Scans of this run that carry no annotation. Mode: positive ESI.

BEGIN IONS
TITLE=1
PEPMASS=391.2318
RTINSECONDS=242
389.2043 100
389.1491 41
388.9705 51
374.2090 79
373.2285 50
373.2178 60
372.1520 56
371.1046 24
357.1782 53
347.2836 63
319.7706 13
310.0862 50
270.2173 34
264.7327 7
258.0942 94
253.1366 53
245.1450 76
243.2105 51
231.1138 60
220.0484 47
217.1429 80
213.1679 96
203.1244 47
191.1460 20
179.0812 67
END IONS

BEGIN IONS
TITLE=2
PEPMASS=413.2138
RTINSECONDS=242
411.2419 73
411.2061 69
410.2622 90
363.1991 53
354.2125 98
343.2784 39
342.1362 84
325.2068 78
325.1637 78
316.9510 57
316.6994 100
310.8823 78
299.1859 65
280.1314 63
263.0837 84
255.1228 63
233.1516 71
207.1093 86
193.0439 59
161.0943 35
152.0427 47
135.0529 24
END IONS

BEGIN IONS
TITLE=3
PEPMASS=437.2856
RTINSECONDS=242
437.2808 100
435.2637 76
435.2384 62
435.2113 86
433.7820 35
433.5333 65
400.8833 29
377.2181 36
330.0847 54
324.9305 35
319.1481 33
291.1743 49
275.1537 38
266.1854 31
265.0533 28
264.8979 37
239.0568 53
217.1382 41
205.1234 39
191.1433 31
190.9479 44
187.0925 31
168.0902 38
165.9604 30
148.0543 41
136.9329 46
132.9861 38
101.9327 35
END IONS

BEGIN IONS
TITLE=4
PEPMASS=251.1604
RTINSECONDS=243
251.1612 100
249.1434 21
249.1026 18
249.0366 20
233.1483 21
230.9170 23
229.2626 9
211.1443 25
211.0112 18
195.0204 20
189.0986 14
180.9315 22
154.9894 10
139.0368 26
132.9860 22
98.0952 22
97.0630 23
END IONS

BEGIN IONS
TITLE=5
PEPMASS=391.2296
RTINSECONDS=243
389.2724 53
389.1939 91
375.2103 62
374.2215 38
373.2156 100
355.2177 37
331.1411 38
327.1331 41
311.1593 37
304.2051 56
293.2051 40
279.1560 41
271.2683 56
266.1657 63
265.1277 49
262.1191 46
232.1253 47
231.1310 49
222.0367 45
219.8539 37
217.1497 97
214.1073 42
181.2128 47
151.0356 53
149.0293 37
130.9990 59
129.0913 64
121.0647 54
END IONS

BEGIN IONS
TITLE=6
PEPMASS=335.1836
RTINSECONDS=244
335.1831 100
333.2058 40
333.1760 28
330.6740 25
313.2024 16
311.0259 4
303.1334 25
277.1784 39
267.1537 23
263.1061 13
253.1744 23
240.1163 30
237.2199 20
209.1132 20
189.1260 5
180.0892 29
174.0012 29
165.0130 9
135.0527 22
134.9996 33
124.0479 18
END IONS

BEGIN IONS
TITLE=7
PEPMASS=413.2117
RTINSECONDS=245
413.2154 100
411.1927 43
397.2052 27
397.1695 29
385.1328 31
378.1459 33
372.7662 43
355.1120 28
346.0826 26
343.0568 34
342.1616 33
336.4170 25
335.0822 24
334.1975 37
313.1953 35
309.7845 33
303.0848 34
291.0381 28
278.9199 22
257.1388 31
234.0913 23
212.8481 25
200.0722 28
181.0895 35
149.0608 20
143.0883 33
125.0964 34
97.0630 28
END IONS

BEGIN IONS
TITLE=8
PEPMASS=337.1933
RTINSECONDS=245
335.2166 70
335.2094 77
335.1750 51
334.0193 18
320.1512 42
307.1035 55
301.1994 68
297.1682 100
297.1133 79
291.1264 63
281.1847 60
279.1892 16
279.1559 41
273.1136 68
270.7211 22
265.1341 29
234.8013 53
228.1549 22
225.1167 55
221.1508 40
202.1128 44
193.9877 34
147.1136 44
123.1120 41
96.0851 48
END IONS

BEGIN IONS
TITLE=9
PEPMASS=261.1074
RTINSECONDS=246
261.1083 100
258.7563 11
243.2289 12
243.1948 17
228.0016 7
220.0866 25
181.1217 20
145.1048 27
END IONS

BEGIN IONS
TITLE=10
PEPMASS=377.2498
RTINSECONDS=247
375.2411 35
375.1993 32
375.1409 24
375.0908 32
362.0580 26
360.3747 29
360.2274 30
359.2428 100
341.2162 26
338.9553 30
337.9255 68
323.2426 30
322.1700 35
321.1848 43
317.1208 39
310.8469 29
264.0787 30
262.1127 39
231.9373 33
218.1480 35
217.1387 33
214.1277 29
203.2235 36
196.0780 34
193.0437 29
125.0964 50
123.0767 40
121.0340 37
END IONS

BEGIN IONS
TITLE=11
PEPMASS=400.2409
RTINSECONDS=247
398.2726 51
398.1856 56
397.7092 75
394.7498 100
391.9315 40
384.2077 78
382.1312 57
379.1917 81
364.0793 44
362.1867 57
355.1196 40
354.1638 60
353.1532 41
351.2073 57
340.9589 64
340.9148 49
339.9196 52
337.9117 44
335.1697 64
312.0622 40
301.0889 56
299.0892 37
297.1751 71
289.1737 40
259.2111 73
247.1056 57
241.1382 71
239.9282 57
END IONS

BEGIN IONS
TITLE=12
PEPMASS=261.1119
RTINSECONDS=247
261.1126 100
259.1628 6
246.1802 14
229.9409 20
223.0905 20
218.9040 17
215.0634 10
203.0333 23
187.9534 22
185.1156 17
168.9503 16
161.0612 17
134.9463 17
120.9967 22
101.0563 18
END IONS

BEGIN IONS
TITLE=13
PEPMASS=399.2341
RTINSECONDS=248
399.2358 100
397.2160 30
397.1779 17
384.2659 15
361.2250 19
359.0193 14
354.2234 11
354.1485 13
347.7728 6
338.3397 17
337.9225 18
334.2773 9
333.9899 18
297.1234 22
283.1169 16
281.0778 18
273.9989 21
237.1431 21
235.1734 14
222.1373 16
172.8426 15
134.9971 24
END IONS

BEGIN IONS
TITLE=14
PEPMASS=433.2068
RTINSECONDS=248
433.2054 100
431.2497 52
431.1695 25
416.2292 29
415.2253 30
414.2460 27
398.2370 33
395.2400 26
377.2290 35
350.1038 34
347.2014 25
345.2017 29
311.2179 29
293.1946 32
275.2126 31
271.2320 34
264.9654 37
256.1438 30
252.9114 29
245.1383 58
207.1003 28
187.0840 32
173.1253 29
155.0682 41
155.0463 24
141.0907 26
127.0777 28
119.0865 34
END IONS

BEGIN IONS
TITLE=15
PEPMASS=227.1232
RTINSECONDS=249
227.1242 100
225.1463 20
225.1045 27
224.0456 18
217.0907 23
216.9353 21
210.1935 26
209.1459 21
207.0143 20
206.9412 27
202.9777 25
201.1855 15
193.1097 6
191.9361 10
188.9314 22
185.0911 20
180.1424 25
171.0990 18
165.9011 21
160.1455 21
158.9653 21
153.1290 28
147.1254 14
139.1047 23
138.9991 23
135.1173 21
END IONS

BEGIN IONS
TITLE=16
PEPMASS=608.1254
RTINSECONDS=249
605.5988 71
605.4567 84
604.6489 100
603.1376 89
597.7000 56
573.3564 56
540.2924 53
523.4612 59
471.2675 60
465.2252 52
454.9455 58
415.1536 56
391.8875 69
391.1668 53
349.2178 60
341.1311 63
338.1967 52
293.1331 64
233.0598 53
217.0555 82
199.1724 59
176.0838 70
167.0653 79
165.0562 70
161.0661 56
120.0898 63
107.9319 79
105.0382 74
END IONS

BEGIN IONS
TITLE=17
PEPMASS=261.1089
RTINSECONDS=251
261.1093 100
244.9978 19
243.2380 23
241.0855 23
212.9671 6
206.9428 7
204.8979 17
203.0446 21
200.1115 10
193.0791 19
167.1442 14
167.0130 16
165.0179 18
157.9668 11
156.9479 23
END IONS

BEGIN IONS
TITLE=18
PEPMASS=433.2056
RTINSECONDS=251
433.2059 100
431.2403 29
430.7976 22
429.1550 34
415.2328 27
414.2135 28
413.2217 34
398.2409 23
377.2251 22
370.2226 20
364.2878 39
363.1757 32
293.2014 22
269.0860 25
228.0796 28
217.8863 23
191.1016 26
191.0741 24
188.0953 23
181.0867 22
179.0702 21
173.1174 27
171.0965 23
165.0640 29
162.0680 34
159.1121 27
123.0832 41
111.0432 25
END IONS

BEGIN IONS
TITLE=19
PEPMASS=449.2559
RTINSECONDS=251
447.2633 52
447.2305 38
447.2013 44
447.1556 34
446.8401 41
434.2331 56
433.2401 48
433.1853 40
431.2604 36
396.1545 45
372.2358 44
359.2229 47
349.1995 35
337.9224 56
332.1629 37
300.9850 45
299.1750 35
293.2048 53
289.1599 33
261.1049 31
250.1526 35
246.1177 37
227.1291 100
187.1384 58
176.1578 56
173.0807 63
167.0285 48
157.0851 49
END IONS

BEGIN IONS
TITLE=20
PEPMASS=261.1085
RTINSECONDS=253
261.1096 100
259.1000 4
244.0799 4
243.1604 5
241.1009 8
240.2672 4
235.1001 4
233.2119 1
233.1906 1
226.0940 5
222.9656 4
222.1313 3
218.9982 6
217.1524 9
205.1344 6
204.1464 2
162.0629 5
160.1884 1
153.0256 6
152.0817 5
143.9561 6
112.1070 3
105.8741 6
104.0330 5
95.0596 2
90.9086 5
END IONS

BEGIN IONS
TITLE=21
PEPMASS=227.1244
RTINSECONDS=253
227.1243 100
222.1817 18
216.9367 19
213.0483 28
208.1689 17
206.9456 29
191.1071 16
186.1813 14
183.2114 17
180.1745 27
143.0097 17
140.0783 10
100.1280 17
END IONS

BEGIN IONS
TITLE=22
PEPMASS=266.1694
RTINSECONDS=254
266.1729 100
263.8941 6
255.1604 13
248.1138 8
239.2035 7
231.1436 10
219.9299 7
179.0329 15
150.8178 7
141.0859 12
119.0191 5
118.9952 18
99.0753 11
END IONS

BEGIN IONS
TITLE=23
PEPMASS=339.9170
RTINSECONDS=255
338.2000 48
337.9067 37
337.1997 100
337.1075 20
325.2103 27
323.1784 34
315.1676 30
311.1841 12
311.0717 38
301.1720 10
284.1396 31
274.0652 32
271.2783 8
268.9428 6
233.1333 29
227.1701 17
220.9290 13
152.0697 26
104.9854 24
END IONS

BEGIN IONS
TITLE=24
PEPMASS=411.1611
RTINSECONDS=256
411.1599 100
409.2396 19
409.1015 21
406.3887 6
396.2933 12
377.2214 15
375.2564 15
375.2178 19
373.0774 17
373.0159 18
368.8951 11
366.1632 18
363.1417 10
353.2690 14
351.2071 13
332.7001 13
329.1917 14
311.2153 11
297.0583 11
296.0952 14
293.2049 15
279.1292 15
267.1959 17
255.1161 18
247.1712 14
223.1114 14
179.1449 20
96.8964 12
END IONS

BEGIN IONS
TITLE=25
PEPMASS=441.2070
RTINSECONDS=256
441.2080 100
439.2244 24
439.1952 18
438.2401 18
434.1711 16
422.1665 21
421.1815 18
375.1446 15
356.0464 15
355.2394 14
313.2269 21
302.0289 15
277.0847 13
266.1688 23
266.0941 18
254.1443 17
247.0833 20
239.0626 15
209.1476 21
206.0648 22
197.0713 14
190.0851 13
163.0705 22
160.0298 12
141.0245 16
131.0923 18
120.0833 18
91.1194 19
END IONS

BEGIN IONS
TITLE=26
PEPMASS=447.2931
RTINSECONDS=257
447.2991 100
445.2412 37
444.2065 34
433.2496 35
433.2021 68
429.1841 34
409.2102 27
407.1474 29
390.2231 29
378.1574 27
360.1441 34
343.1747 26
338.9258 32
335.1951 45
321.1775 26
303.1021 34
303.0778 32
265.1307 36
261.0857 31
258.1514 32
251.0790 33
229.1449 29
203.1752 27
185.9669 31
181.1269 32
155.0711 40
133.1191 30
120.0790 41
END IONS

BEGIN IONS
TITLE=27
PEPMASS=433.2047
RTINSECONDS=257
433.2090 100
430.2269 12
426.2693 18
416.2451 15
414.2189 26
413.2191 10
405.3050 10
389.1858 13
359.1246 9
344.0930 13
336.9131 13
319.8516 9
312.2375 12
301.8971 12
267.1630 14
253.1392 18
226.9506 17
218.1095 10
217.1054 9
216.1211 16
211.1237 12
183.0658 13
171.1052 16
156.0713 12
155.0737 40
125.0918 12
112.0458 14
111.0432 16
END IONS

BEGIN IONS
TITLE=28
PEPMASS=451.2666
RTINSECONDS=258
451.2638 100
449.3063 22
449.2272 31
446.8103 18
444.7223 23
436.2923 18
435.2868 25
433.2089 37
431.2394 20
400.2409 18
398.2287 19
397.2448 23
396.9588 27
387.2012 20
378.2267 24
349.1546 21
335.1692 20
245.0695 28
238.1616 29
228.0584 22
210.1185 29
205.1542 20
181.0812 18
179.1101 18
146.1036 21
135.1219 26
123.0478 20
121.0382 30
END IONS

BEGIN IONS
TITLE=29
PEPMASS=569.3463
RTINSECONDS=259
569.3511 29
567.3936 44
567.3061 100
567.1829 20
567.1212 20
566.2921 30
550.3081 22
541.1812 27
531.3550 28
489.1532 32
477.2317 29
468.1664 20
449.2286 27
427.1576 25
384.1254 28
366.1668 21
353.1940 21
351.2144 25
349.0916 28
292.1492 19
273.0969 28
254.1441 34
251.1641 23
231.0922 25
224.0904 28
203.0843 21
166.0986 35
120.0811 44
END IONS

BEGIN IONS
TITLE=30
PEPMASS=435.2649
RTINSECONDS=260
435.2640 100
433.2525 32
433.2213 43
433.1786 42
417.2164 11
415.1943 29
396.1822 18
395.7346 27
389.6609 31
388.4321 30
385.4645 19
385.1169 34
381.1122 18
358.2654 24
343.1229 19
337.9114 28
336.1831 25
314.2067 30
295.2224 23
252.9810 24
237.0511 29
235.1001 20
229.0846 13
227.1187 43
226.0791 30
155.0661 24
141.9548 32
105.0688 23
END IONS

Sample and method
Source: Homo sapiens
Mass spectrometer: maXis
Study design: Skin swab samples were collected from 17 facial spots of one volunteer every day for 10 days to map the skin surface chemistry over time. Beauty products used by the subject were also analysed to relate skin molecules to product exposure.
Preparation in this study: Skin swabs extracted in 50% ethanol, analysed by LC-MS/MS on a Bruker maXis qTOF.
Time: day 2
Material: facial skin swab
Dataset: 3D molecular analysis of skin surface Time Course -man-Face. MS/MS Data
